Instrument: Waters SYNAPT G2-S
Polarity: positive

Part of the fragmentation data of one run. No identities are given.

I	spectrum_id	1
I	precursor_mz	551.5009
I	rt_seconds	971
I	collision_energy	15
551.4984 100;
298.3480 33;
299.3463 16;
298.3416 15;
534.9618 9;
119.0887 9;
327.0803 9;
101.0630 8;
124.1182 8;
476.8285 7;
215.0340 7;
109.1043 7;
123.1152 6;
165.0213 6;
394.3749 6;
526.4207 6;
114.8961 6;
146.0606 6;
355.1965 6;
267.0167 5;
500.9059 5;
175.0557 5;
178.8743 5;
364.1430 5;
184.0736 5;
308.2969 5;
336.3591 5;
383.1343 5;
491.3417 5;
505.0012 5;
300.2871 5;
117.0709 5;
401.7177 5;
496.2657 5;
524.7944 4;
123.1200 4

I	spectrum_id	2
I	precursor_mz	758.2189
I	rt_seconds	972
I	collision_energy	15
281.0503 100;
341.0172 45;
282.0510 28;
221.0845 27;
147.0660 23;
207.0323 20;
355.0683 17;
415.0366 17;
184.0739 16;
283.0488 16;
342.0180 15;
326.9651 15;
503.1049 13;
266.9994 11;
429.0871 10;
758.2181 10;
222.0851 7;
343.0146 6;
324.9850 6;
356.0701 5;
504.1047 4;
327.9656 4;
417.0357 4;
268.0004 4;
431.0874 4;
149.0450 4;
430.0918 3;
416.0400 3;
208.0318 3

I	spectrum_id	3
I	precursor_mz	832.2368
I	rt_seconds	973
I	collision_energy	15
355.0690 100;
281.0506 76;
221.0843 49;
356.0702 38;
266.9987 37;
341.0165 27;
357.0673 20;
207.0315 18;
282.0511 17;
147.0663 17;
832.2353 13;
415.0358 12;
283.0508 11;
400.9843 10;
429.0900 9;
222.0842 9;
326.9686 8;
267.9984 7;
430.0892 5;
343.0148 4;
326.9601 4;
342.0149 4;
416.0338 4;
149.0447 3;
327.9643 3;
324.9838 3;
148.0672 3

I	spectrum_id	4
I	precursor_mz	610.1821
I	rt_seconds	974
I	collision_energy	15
355.0693 100;
266.9989 74;
281.0503 61;
221.0846 58;
356.0689 39;
147.0661 38;
357.0672 19;
326.9639 19;
400.9843 18;
267.9996 15;
282.0520 15;
223.0809 15;
222.0878 14;
415.0336 10;
207.0321 10;
149.0440 10;
268.9939 10;
400.9767 9;
283.0513 8;
384.9521 8;
402.9818 7;
268.9821 7;
401.9787 7;
265.0210 7;
250.9720 6;
358.0630 6;
416.0325 4;
283.2615 4;
417.0307 4;
255.2332 3;
401.9897 3

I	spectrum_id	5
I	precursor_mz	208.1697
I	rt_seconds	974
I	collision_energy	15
192.1383 100;
208.1683 69;
193.1460 55;
178.1220 47;
176.1079 36;
177.1152 26;
162.0940 10;
163.0953 8;
194.1407 8;
149.0846 7;
151.1002 7;
179.1268 7;
162.0883 6;
114.8936 6;
149.0795 5;
135.0704 4;
194.1776 4;
109.0501 4;
108.0776 4;
166.1203 4;
120.0810 4;
192.1182 3;
163.1035 3;
150.0912 3;
193.1737 3;
181.1654 3;
190.9957 3

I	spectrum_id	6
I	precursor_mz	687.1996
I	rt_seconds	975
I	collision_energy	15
343.0139 100;
431.0854 84;
341.0176 75;
221.0828 59;
344.0128 50;
207.0320 43;
342.0224 43;
281.0511 42;
342.0134 42;
209.0292 42;
355.0683 39;
429.0860 29;
268.9973 27;
357.0694 26;
222.0882 25;
357.0613 24;
356.0741 24;
267.0012 23;
358.0659 22;
283.0444 22;
282.0526 22;
223.0841 20;
223.0770 19;
149.0441 19;
430.0901 18;
401.9869 18;
326.9763 17;
356.0641 17;
266.9945 17;
147.0640 16;
402.9769 16;
402.9890 15;
344.0229 14;
283.0530 14;
208.0318 14;
429.0783 13

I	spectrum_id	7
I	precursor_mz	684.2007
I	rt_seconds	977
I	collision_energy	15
341.0171 100;
429.0863 45;
221.0845 39;
207.0326 35;
342.0176 33;
266.9985 32;
147.0655 30;
355.0681 29;
281.0509 21;
343.0138 18;
430.0862 16;
324.9851 14;
400.9839 9;
356.0696 9;
431.0851 9;
282.0512 8;
401.9858 7;
357.0692 7;
149.0470 6;
268.0003 6;
208.0313 6;
684.2078 5;
684.1913 5;
222.0810 4;
223.0828 4;
325.9873 4;
344.0125 4;
400.9745 3;
209.0286 3;
283.0459 3;
222.0879 3;
223.0656 3;
148.0672 3

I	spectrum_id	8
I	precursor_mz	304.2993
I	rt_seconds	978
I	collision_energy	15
212.2359 100;
262.1806 68;
304.2968 64;
250.9680 47;
266.9998 26;
290.1791 20;
213.2404 18;
265.0191 16;
188.1098 14;
178.9685 14;
222.9337 13;
133.1014 13;
246.1525 12;
272.1611 10;
206.9980 10;
267.1368 9;
204.1782 9;
122.0633 8;
172.0753 8;
252.9453 7;
244.1632 7;
284.6927 7;
244.1718 6;
205.0175 6;
160.0775 6;
203.1446 6;
209.0059 6;
206.0207 6;
195.1881 6;
262.1435 6;
178.9617 5;
248.9928 5;
133.0772 5;
242.9964 5;
228.1584 5;
126.0537 5

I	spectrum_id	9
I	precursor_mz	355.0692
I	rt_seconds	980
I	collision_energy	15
266.9999 100;
250.9671 76;
326.9665 46;
268.9951 28;
251.9634 17;
252.9654 13;
267.9991 11;
242.7239 11;
268.0047 10;
324.9800 8;
355.0644 8;
143.0898 7;
222.9362 6;
341.0187 6;
251.9726 6;
179.9642 6;
339.1837 6;
225.0057 5;
296.9178 5;
297.0991 5;
317.9713 5;
341.2801 5;
340.3598 5;
339.1937 5;
103.0746 4;
324.9918 4;
224.9350 4;
269.0043 4;
283.0742 4;
240.9481 4;
307.1275 4;
314.9272 4;
145.0982 4;
340.2000 4;
171.0507 4;
177.9575 4

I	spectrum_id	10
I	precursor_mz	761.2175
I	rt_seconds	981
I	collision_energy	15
281.0513 100;
283.0496 64;
282.0503 42;
342.0168 37;
147.0662 35;
221.0856 35;
343.0157 31;
284.0497 24;
283.0424 21;
341.0186 20;
209.0298 19;
207.0317 18;
282.0585 17;
761.2197 16;
417.0341 16;
431.0854 15;
148.0641 15;
222.0833 14;
208.0353 12;
344.0160 12;
341.0110 11;
505.1096 11;
355.0674 11;
416.0374 10;
326.9715 10;
430.0922 10;
357.0642 10;
357.0717 10;
328.9612 10;
506.1042 10;
268.9948 8;
184.0743 8;
418.0331 8;
419.0280 7;
149.0461 7;
505.0976 7

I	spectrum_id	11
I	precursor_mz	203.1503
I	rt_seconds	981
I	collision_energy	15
178.1211 100;
135.1450 97;
158.1283 83;
134.0955 74;
203.1535 71;
116.0683 57;
132.0430 53;
117.0585 46;
129.0712 41;
154.0682 38;
131.0628 36;
193.1409 34;
185.1307 32;
189.1087 32;
121.0604 30;
176.0753 30;
187.0836 30;
193.1461 29;
148.1100 27;
200.1401 27;
178.1291 27;
107.0625 26;
161.1069 26;
191.0925 26;
146.0690 26;
104.9145 25;
190.0834 25;
133.0973 24;
176.1248 24;
153.0580 23;
142.0764 21;
148.0741 20;
151.0824 19;
118.0673 17;
162.1818 17;
190.0954 17

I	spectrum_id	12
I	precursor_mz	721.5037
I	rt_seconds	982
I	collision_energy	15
431.2962 100;
478.4932 78;
255.2284 67;
411.3389 64;
439.3791 64;
108.1261 59;
633.2491 57;
695.6007 57;
575.4445 53;
291.2343 51;
281.0500 50;
418.8203 50;
360.1769 46;
136.1199 43;
308.2949 43;
608.4078 43;
162.0552 43;
563.3105 42;
582.7850 42;
694.5886 42;
227.1423 39;
381.3738 39;
441.1767 39;
645.9528 39;
305.2917 38;
574.9789 38;
186.1145 37;
470.1616 37;
614.8851 36;
617.5381 36;
703.1338 36;
704.6126 36;
323.6778 34;
400.9800 34;
584.0141 34;
313.2825 33

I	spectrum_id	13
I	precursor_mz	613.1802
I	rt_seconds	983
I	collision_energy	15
268.9960 100;
266.9992 85;
355.0715 76;
281.0509 70;
358.0674 60;
357.0646 58;
221.0879 42;
356.0674 40;
417.0351 33;
268.0005 31;
147.0656 29;
283.0505 29;
403.9769 28;
221.0806 27;
223.0829 27;
402.9794 24;
359.0737 20;
227.2014 20;
269.9984 18;
402.9899 18;
403.9918 17;
168.0992 16;
222.0923 16;
223.0892 16;
355.0595 15;
282.0464 15;
418.0345 15;
179.0468 14;
270.9992 13;
282.0568 13;
286.0108 13;
149.0634 13;
510.4086 12;
256.2373 12;
586.3983 12;
285.0559 12

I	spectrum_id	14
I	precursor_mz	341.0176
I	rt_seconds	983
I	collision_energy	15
240.2302 100;
324.9861 27;
326.9573 25;
326.9691 20;
325.9926 18;
296.9178 14;
226.1289 9;
109.1002 9;
296.2965 8;
211.1526 8;
242.1472 8;
241.1012 8;
164.0394 7;
159.0839 7;
264.9871 7;
296.2901 7;
325.9531 7;
176.1314 7;
297.1443 7;
194.9580 7;
309.1916 7;
325.9780 7;
123.0456 6;
133.0781 6;
187.0070 6;
270.9583 6;
171.1150 6;
213.9125 6;
119.0827 6;
175.0174 6;
187.1481 6;
205.0989 6;
173.1071 6;
250.9833 5;
152.0832 5;
200.0321 5

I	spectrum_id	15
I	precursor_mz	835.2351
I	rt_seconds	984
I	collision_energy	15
355.0694 100;
281.0500 75;
356.0684 74;
357.0709 65;
221.0844 62;
357.0614 48;
283.0474 47;
266.9978 47;
282.0514 41;
222.0852 33;
147.0665 32;
207.0318 31;
343.0132 29;
835.2425 23;
341.0155 22;
358.0675 21;
223.0795 19;
341.0219 18;
565.5136 15;
267.9937 14;
269.0010 14;
327.9702 12;
328.9613 12;
268.9935 12;
208.0305 11;
359.0706 11;
416.0365 10;
284.0471 10;
431.0845 10;
418.0324 10;
835.2254 9;
400.9821 8;
268.0045 8;
223.0859 7;
224.0850 7;
149.0452 7

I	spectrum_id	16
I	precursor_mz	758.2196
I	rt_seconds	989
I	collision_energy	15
281.0506 100;
341.0170 40;
282.0515 27;
221.0849 25;
147.0663 23;
326.9666 16;
355.0679 16;
429.0871 16;
415.0357 16;
503.1049 14;
342.0182 14;
283.0480 13;
207.0344 12;
758.2161 10;
207.0296 9;
267.0008 8;
430.0892 7;
356.0690 7;
343.0164 7;
149.0455 7;
222.0847 6;
504.1055 5;
324.9853 5;
266.9948 4;
327.9658 4;
431.0845 4;
223.0810 4;
328.9622 4;
265.0177 3

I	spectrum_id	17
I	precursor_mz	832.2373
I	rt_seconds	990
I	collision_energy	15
355.0692 100;
281.0512 64;
221.0837 43;
356.0701 33;
266.9994 31;
341.0179 26;
282.0519 23;
207.0324 20;
147.0662 19;
357.0678 14;
326.9661 13;
429.0880 11;
400.9832 10;
283.0486 10;
832.2426 8;
503.1064 8;
415.0317 7;
222.0847 6;
343.0163 5;
208.0340 5;
267.9996 5;
342.0162 5;
223.0813 5;
415.0414 4;
295.1029 4;
149.0437 4;
148.0653 3;
342.0235 3;
505.1027 3

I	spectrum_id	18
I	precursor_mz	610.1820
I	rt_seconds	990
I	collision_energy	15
355.0698 100;
266.9986 74;
281.0509 52;
221.0840 45;
356.0701 37;
147.0660 24;
400.9841 22;
268.0001 19;
357.0670 18;
282.0514 16;
326.9644 9;
222.0849 9;
610.1809 8;
149.0455 7;
415.0340 7;
268.9949 6;
401.9862 6;
207.0306 5;
402.9837 5;
265.0201 5;
357.0769 4;
384.9527 4;
283.0432 4;
223.0768 4;
207.0372 4;
266.0186 4;
269.0039 4;
248.9907 4;
489.0520 3;
401.9772 3;
148.0651 3;
283.0518 3

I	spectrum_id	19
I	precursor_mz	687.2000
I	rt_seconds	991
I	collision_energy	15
343.0130 100;
342.0180 96;
341.0157 90;
221.0863 59;
344.0156 52;
431.0905 51;
207.0319 44;
343.0224 42;
281.0513 41;
266.9993 39;
355.0724 31;
222.0857 30;
357.0663 30;
430.0934 30;
147.0651 29;
431.0804 29;
268.9971 28;
209.0284 28;
268.0002 24;
282.0538 24;
402.9820 22;
223.0855 20;
432.0913 18;
430.0833 18;
356.0667 18;
118.8840 15;
208.0331 15;
429.0839 14;
432.0792 14;
207.0374 14;
237.1484 12;
283.0476 11;
326.9831 11;
282.0457 10;
345.0152 10;
149.0636 10

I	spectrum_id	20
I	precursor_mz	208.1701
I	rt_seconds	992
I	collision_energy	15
192.1386 100;
208.1694 63;
193.1455 53;
178.1234 45;
176.1078 16;
162.0914 12;
177.1156 8;
194.1473 7;
165.1156 6;
150.0901 5;
148.0773 5;
137.0808 5;
177.1069 4;
194.1824 4;
135.0674 4;
162.0965 3;
151.0983 3

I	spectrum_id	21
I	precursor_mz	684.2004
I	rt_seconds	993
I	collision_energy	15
341.0169 100;
221.0845 46;
429.0858 45;
207.0323 38;
355.0699 38;
342.0173 34;
281.0505 30;
147.0659 27;
266.9990 27;
430.0883 19;
343.0165 16;
324.9856 15;
356.0718 13;
400.9840 12;
684.2003 10;
222.0864 8;
431.0884 7;
357.0680 7;
223.0825 6;
148.0683 6;
268.9963 6;
282.0519 5;
431.0786 5;
343.0071 5;
401.9874 5;
208.0329 5;
267.9994 4;
283.0473 4;
225.0419 3;
149.0434 3;
325.9859 3;
344.0143 3

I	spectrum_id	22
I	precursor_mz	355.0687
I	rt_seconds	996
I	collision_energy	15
266.9961 100;
250.9691 75;
324.9867 34;
267.0031 28;
267.9938 26;
285.0026 26;
326.9663 15;
268.0005 14;
341.0185 14;
339.1823 12;
251.9675 11;
268.9929 10;
222.9328 10;
268.9775 9;
145.1041 9;
355.0666 9;
326.9561 8;
269.9765 8;
133.1049 8;
269.0011 8;
341.2004 7;
252.9602 7;
178.9624 7;
187.9986 7;
314.9238 6;
160.8999 6;
251.2093 6;
165.0326 6;
186.1319 5;
296.9222 5;
340.1914 5;
296.9138 5;
325.9839 5;
327.3516 5;
340.3007 5;
178.9676 5

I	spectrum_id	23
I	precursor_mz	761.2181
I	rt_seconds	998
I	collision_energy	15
281.0505 100;
283.0490 64;
282.0503 56;
147.0656 43;
343.0163 38;
221.0840 28;
344.0153 23;
223.0803 23;
357.0669 20;
341.0190 15;
208.0332 15;
207.0339 15;
341.0118 15;
222.0831 15;
284.0458 14;
761.2129 13;
243.7278 13;
328.9612 12;
429.0840 12;
431.0808 12;
149.0631 12;
355.0660 12;
342.0220 12;
417.0293 12;
266.9970 11;
430.0876 9;
506.1005 9;
209.0296 9;
505.1018 9;
327.9625 9;
148.0657 9;
267.0042 8;
268.9934 8;
417.0401 8;
356.0659 8;
342.0122 8

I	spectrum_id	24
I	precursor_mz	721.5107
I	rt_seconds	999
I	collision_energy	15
342.9796 100;
562.2256 81;
154.1225 73;
313.2748 73;
281.0448 60;
430.9164 59;
126.0908 54;
721.5141 51;
484.3963 49;
591.5303 48;
273.7977 47;
199.1685 46;
693.4119 44;
200.2397 43;
121.0980 42;
232.1478 42;
612.4759 41;
349.0788 40;
110.1058 39;
558.2682 39;
421.2295 38;
598.7504 36;
239.0652 35;
328.3211 35;
213.1867 35;
133.0881 34;
326.3479 34;
449.2608 34;
177.1862 33;
654.2340 33;
683.4012 33;
176.8660 32;
553.1315 32;
299.2655 31;
647.4423 31;
227.1971 30

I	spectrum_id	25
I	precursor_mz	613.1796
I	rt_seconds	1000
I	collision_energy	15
357.0670 100;
282.0555 53;
281.0497 50;
356.0685 48;
402.9763 40;
357.0771 33;
355.0683 33;
186.0443 33;
221.0858 32;
358.0736 31;
222.0856 30;
283.0484 29;
221.0807 29;
268.9983 29;
147.0655 28;
266.9931 26;
358.0593 22;
267.0032 22;
268.9909 19;
283.2655 19;
269.0109 18;
283.0404 17;
223.0842 17;
414.3073 16;
269.9954 16;
268.0002 15;
185.9917 15;
356.0793 14;
613.1877 14;
328.9638 12;
148.0697 12;
223.0764 12;
326.9681 12;
327.9601 11;
386.9591 11;
235.0227 10

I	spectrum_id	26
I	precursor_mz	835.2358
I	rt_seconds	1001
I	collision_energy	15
357.0660 100;
355.0702 93;
281.0507 88;
356.0702 68;
221.0837 64;
283.0502 44;
282.0522 39;
835.2352 34;
267.0031 30;
343.0143 29;
358.0666 27;
147.0656 26;
207.0320 24;
223.0792 23;
342.0182 19;
222.0854 17;
357.0763 16;
268.9981 14;
268.0010 13;
415.0336 13;
266.9949 13;
341.0222 12;
402.9808 11;
431.0833 9;
341.0122 9;
209.0299 8;
223.0858 8;
563.5045 8;
284.0473 7;
268.9901 7;
430.0879 6;
328.9631 6;
401.9804 6;
148.0660 6;
565.5201 6;
417.0291 6

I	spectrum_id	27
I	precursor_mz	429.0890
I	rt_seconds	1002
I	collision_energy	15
147.0658 100;
341.0190 77;
342.0205 55;
207.0346 41;
343.0184 38;
324.9816 32;
311.3005 31;
384.9520 30;
326.9631 28;
327.9807 24;
324.9921 24;
326.9840 23;
148.0648 22;
326.9749 20;
330.3121 20;
327.9637 19;
342.0275 18;
325.9835 17;
412.3539 16;
124.0752 16;
400.9803 16;
283.1733 16;
296.9194 15;
317.9611 15;
402.1658 15;
207.0285 15;
196.1162 14;
149.0404 13;
149.0446 13;
131.0313 12;
243.1532 12;
298.2704 12;
345.0179 12;
148.0946 11;
151.0422 11;
281.1727 11

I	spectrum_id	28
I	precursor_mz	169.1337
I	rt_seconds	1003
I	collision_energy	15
153.0634 100;
151.0879 86;
127.0556 72;
129.0416 44;
131.0838 42

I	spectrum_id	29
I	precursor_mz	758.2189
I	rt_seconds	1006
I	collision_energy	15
281.0507 100;
341.0172 42;
221.0842 29;
147.0656 27;
282.0514 26;
207.0320 20;
326.9644 17;
429.0869 17;
283.0476 14;
342.0168 14;
266.9981 13;
415.0377 13;
503.1057 12;
355.0726 11;
758.2167 10;
343.0140 9;
356.0691 7;
355.0636 7;
430.0884 6;
416.0366 6;
222.0837 6;
324.9827 5;
357.0663 5;
415.0296 5;
417.0327 5;
208.0317 5;
505.1077 4;
504.1071 4;
149.0459 4;
267.9994 4;
328.9601 3;
324.9899 3;
148.0651 3

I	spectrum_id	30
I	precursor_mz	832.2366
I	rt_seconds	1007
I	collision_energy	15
355.0695 100;
281.0501 72;
221.0846 48;
266.9983 34;
341.0182 30;
356.0694 29;
207.0336 23;
282.0514 22;
147.0663 22;
357.0668 18;
832.2365 15;
415.0341 14;
400.9826 12;
222.0839 10;
342.0153 9;
283.0482 9;
429.0883 9;
326.9617 7;
149.0450 7;
503.1071 5;
223.0821 5;
343.0178 5;
268.9996 5;
208.0340 4;
416.0400 4;
326.9693 4;
268.0033 4;
148.0673 4;
358.0709 4;
327.9696 4;
267.9959 3;
417.0342 3;
504.1083 3

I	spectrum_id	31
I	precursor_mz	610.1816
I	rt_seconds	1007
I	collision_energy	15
355.0694 100;
266.9983 69;
281.0515 58;
221.0836 43;
356.0693 31;
400.9825 28;
147.0663 27;
357.0670 16;
326.9638 16;
282.0508 14;
268.0010 12;
222.0836 11;
401.9847 10;
265.0207 10;
283.0499 9;
148.0659 8;
415.0349 7;
267.9940 7;
610.1744 6;
268.9979 6;
207.0323 5;
149.0450 5;
384.9466 5;
223.0823 4;
402.9859 4;
268.9911 4;
358.0668 4;
385.9521 4;
250.9705 3

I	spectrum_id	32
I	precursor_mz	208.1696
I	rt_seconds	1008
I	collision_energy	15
192.1384 100;
208.1693 94;
193.1456 47;
177.1144 28;
178.1210 26;
176.1080 25;
178.1260 20;
162.0925 14;
193.1386 11;
179.1259 8;
194.1437 8;
122.0621 7;
163.0980 7;
148.0769 6;
165.1141 5;
148.0398 5;
165.1180 5;
194.1497 4;
154.1199 3;
135.0820 3;
138.0908 3

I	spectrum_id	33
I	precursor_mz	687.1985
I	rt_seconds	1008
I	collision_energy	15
343.0132 100;
341.0166 96;
221.0840 60;
283.0482 43;
355.0692 42;
207.0327 42;
431.0916 41;
430.0880 37;
147.0651 36;
266.9984 32;
344.0145 31;
223.0839 31;
357.0719 30;
342.0220 29;
429.0901 28;
222.0841 27;
208.0341 24;
357.0610 24;
342.0134 23;
268.9982 22;
432.0799 22;
356.0701 21;
432.0906 21;
431.0797 21;
326.9818 19;
343.0238 19;
402.9858 15;
209.0277 14;
325.9833 13;
344.0244 13;
281.0557 13;
401.9785 12;
281.0460 12;
687.1962 11;
358.0603 11;
268.0049 11

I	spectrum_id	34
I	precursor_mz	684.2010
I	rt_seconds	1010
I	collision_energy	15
341.0173 100;
429.0881 41;
207.0329 38;
221.0851 36;
355.0690 34;
342.0180 32;
266.9987 30;
281.0510 29;
147.0659 24;
430.0883 16;
343.0147 16;
324.9869 16;
400.9828 12;
684.1983 12;
431.0876 8;
356.0688 8;
222.0846 8;
357.0684 6;
267.9971 5;
282.0497 5;
401.9837 5;
325.9848 5;
268.9970 4;
344.0154 4;
225.0421 4;
268.0045 4;
149.0457 4;
208.0307 4;
209.0310 4

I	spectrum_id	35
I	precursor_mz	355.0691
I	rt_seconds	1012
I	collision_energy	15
267.0003 100;
205.2131 47;
266.9935 39;
251.9649 34;
267.9999 27;
250.9617 26;
324.9881 25;
268.9760 20;
326.9608 18;
222.9360 18;
178.9672 15;
250.9703 15;
339.1762 14;
252.9787 13;
301.1305 12;
314.9219 12;
252.9653 12;
268.9910 11;
340.1878 11;
119.0823 10;
286.0086 9;
355.0698 9;
266.2900 9;
206.9966 9;
188.9828 8;
189.1549 8;
252.9422 7;
342.6798 7;
325.9850 6;
191.9994 6;
311.3088 6;
159.0804 6;
145.1018 6;
213.7521 6;
257.1952 6;
300.0598 6

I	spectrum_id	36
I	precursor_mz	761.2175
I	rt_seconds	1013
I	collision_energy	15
281.0499 100;
283.0471 86;
282.0531 74;
343.0154 65;
341.0172 53;
147.0656 47;
342.0190 34;
221.0835 33;
283.0556 29;
282.0467 27;
431.0838 26;
761.2144 26;
207.0343 26;
505.1069 25;
223.0827 23;
326.9669 23;
357.0687 22;
284.0485 21;
328.9666 20;
344.0162 18;
149.0459 18;
222.0850 17;
417.0314 17;
416.0378 15;
506.0982 15;
356.0700 15;
209.0321 15;
221.0890 14;
266.9977 13;
432.0812 12;
415.0387 12;
327.9689 10;
326.9914 10;
148.0651 10;
268.9927 10;
207.0285 10

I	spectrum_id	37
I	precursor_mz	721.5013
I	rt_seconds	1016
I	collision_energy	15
197.1264 100;
168.0870 99;
224.0206 84;
267.1170 81;
283.2580 79;
173.0798 78;
296.3260 72;
721.5121 69;
226.8196 64;
614.5765 63;
137.1342 60;
147.0639 58;
149.8780 58;
198.1451 57;
298.3051 55;
525.1311 54;
694.6118 49;
169.0881 48;
397.1760 48;
704.7344 48;
251.2532 46;
666.4739 46;
223.1480 45;
530.1996 43;
228.2008 42;
666.4935 40;
210.1056 39;
291.2663 39;
703.6151 39;
704.5621 39;
104.0466 37;
159.1199 37;
415.8886 37;
148.1080 36;
457.3705 36;
478.1893 36

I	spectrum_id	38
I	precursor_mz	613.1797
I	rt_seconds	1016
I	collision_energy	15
357.0680 100;
221.0851 67;
266.9992 54;
358.0655 48;
267.9973 47;
283.0516 40;
282.0503 40;
355.0724 37;
356.0659 35;
357.0607 34;
268.9937 33;
223.0799 32;
281.0469 31;
355.0652 26;
222.0814 25;
402.9721 25;
251.9685 23;
266.9912 20;
227.2002 17;
283.2585 17;
269.9955 17;
111.0427 16;
222.0881 15;
416.0338 15;
269.0023 15;
148.0689 14;
284.0451 14;
224.0821 13;
357.0801 13;
328.9622 13;
270.0017 12;
356.0772 12;
252.9677 12;
149.0602 12;
265.0222 11;
250.9923 11

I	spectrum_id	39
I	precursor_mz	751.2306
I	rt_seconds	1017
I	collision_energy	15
111.1141 100;
734.7327 93;
236.1505 85;
535.4671 84;
496.2652 79;
514.4041 73;
484.3933 66;
227.1989 65;
236.1553 63;
227.2042 61;
439.2081 59;
277.0691 57;
355.2502 57;
495.2706 56;
552.3362 56;
443.2393 50;
327.0746 47;
328.3248 47;
523.9484 47;
566.3288 47;
110.0954 47;
228.2083 46;
265.2432 46;
284.2704 44;
400.3174 44;
726.7106 43;
736.7214 43;
138.0974 41;
494.1734 41;
626.7834 41;
439.2011 41;
260.1255 40;
481.3513 39;
628.7144 39;
509.4626 37;
132.0707 34

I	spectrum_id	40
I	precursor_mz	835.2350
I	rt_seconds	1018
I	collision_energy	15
281.0508 100;
355.0685 83;
221.0844 62;
356.0692 54;
282.0504 54;
357.0632 43;
357.0722 43;
283.0484 38;
266.9985 34;
268.9964 28;
341.0171 28;
835.2363 24;
358.0669 23;
147.0677 21;
222.0847 20;
267.9990 18;
343.0152 16;
223.0859 15;
342.0201 15;
326.9707 13;
207.0292 12;
207.0351 11;
430.0865 11;
223.0800 10;
417.0306 9;
149.0604 8;
328.9672 7;
327.9618 7;
563.4979 7;
208.0336 7;
505.1091 7;
359.0669 6;
342.0089 6;
432.0874 6;
563.5108 6;
149.0450 6
